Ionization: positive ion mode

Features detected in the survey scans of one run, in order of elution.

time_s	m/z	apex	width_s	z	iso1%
991	526.529	3.5e1	3	-	-
991	359.240	1.6e1	7	-	-
991	171.153	1.0e1	6	-	-
992	691.566	1.9e1	4	-	-
992	105.956	1.2e1	4	-	-
992	362.893	2.0e1	6	-	-
993	158.959	3.6e1	4	-	-
993	586.443	2.5e1	4	-	-
993	621.530	4.5e1	4	-	-
993	676.582	4.3e1	4	1	50
993	637.560	3.6e1	4	-	-
993	324.302	3.0e1	4	-	-
993	399.260	2.5e1	5	-	-
993	569.509	2.5e1	5	-	-
993	611.571	2.4e1	6	-	-
993	671.546	2.4e1	3	-	-
994	604.513	5.5e1	5	-	-
994	623.576	2.5e1	5	-	-
994	184.981	2.1e1	5	-	-
994	648.554	5.2e1	5	-	-
995	688.595	4.1e1	4	-	-
995	548.456	3.5e1	5	-	-
995	718.605	3.0e1	6	-	-
995	686.576	2.9e1	7	-	-
995	355.244	1.8e1	4	-	-
995	699.565	1.7e1	4	-	-
995	124.088	1.3e1	6	-	-
995	485.316	1.2e1	3	-	-
995	482.416	2.1e1	5	-	-
995	257.119	1.6e1	3	-	-
995	143.959	1.2e1	5	-	-
995	170.095	1.2e1	6	-	-
996	607.520	4.8e1	6	-	-
996	536.463	3.7e1	3	-	-
996	441.268	3.5e1	3	-	-
996	701.584	2.5e1	5	-	-
996	537.846	1.1e1	3	-	-
997	676.593	5.1e1	5	-	-
997	635.549	4.9e1	5	-	-
997	664.585	4.9e1	6	-	-
997	672.560	4.2e1	4	-	-
997	602.493	4.1e1	5	-	-
997	703.593	2.6e1	6	-	-
997	662.573	5.4e1	7	-	-
997	638.571	4.7e1	9	-	-
997	660.570	4.2e1	2	-	-
997	480.393	2.0e1	9	-	-
997	558.450	1.9e1	6	-	-
998	590.499	5.1e1	4	-	-
998	645.538	4.1e1	6	-	-
998	661.569	3.4e1	4	-	-
998	551.481	2.6e1	4	-	-
998	406.292	1.8e1	4	-	-
998	710.609	1.6e1	2	-	-
999	621.542	4.0e1	6	-	-
999	595.549	3.7e1	4	-	-
999	657.547	2.4e1	2	-	-
999	714.608	2.2e1	6	-	-
999	693.626	1.9e1	3	-	-
999	678.627	4.3e1	4	-	-
999	619.536	4.2e1	4	-	-
999	522.448	3.4e1	4	-	-
999	129.991	3.4e1	9	-	-
999	601.472	3.0e1	8	-	-
999	511.453	1.9e1	5	-	-
1000	548.466	3.7e1	7	-	-
1000	538.484	5.0e1	14	-	-
1000	536.468	4.7e1	14	-	-
1000	647.549	3.9e1	7	-	-
1000	649.588	3.5e1	5	-	-
1000	599.470	2.2e1	4	-	-
1001	648.570	5.7e1	11	-	-
1001	550.475	4.5e1	9	-	-
1001	526.471	3.1e1	3	-	-
1001	533.425	2.1e1	5	-	-
1001	683.587	1.8e1	3	-	-
1001	590.506	5.5e1	6	-	-
1001	633.536	3.9e1	3	-	-
1001	561.464	2.5e1	3	-	-
1001	730.635	2.5e1	2	-	-
1001	419.288	1.2e1	4	-	-
1002	564.486	4.9e1	5	-	-
1002	687.590	1.9e1	5	-	-
1002	482.422	1.6e1	4	-	-
1002	729.620	1.5e1	4	-	-
1002	688.594	3.8e1	7	-	-
1003	646.562	5.5e1	8	-	-
1003	610.552	5.3e1	6	-	-
1003	672.576	3.8e1	4	-	-
1003	170.091	1.2e1	4	-	-
1003	630.527	4.8e1	12	-	-
1003	173.071	1.1e1	7	-	-
1004	624.572	5.1e1	11	-	-
1004	579.506	4.7e1	6	-	-
1004	273.151	3.8e1	15	-	-
1004	591.512	3.7e1	6	-	-
1004	603.498	3.4e1	6	-	-
1004	629.501	3.0e1	5	-	-
1004	686.582	2.8e1	3	-	-
1004	732.650	2.7e1	4	-	-
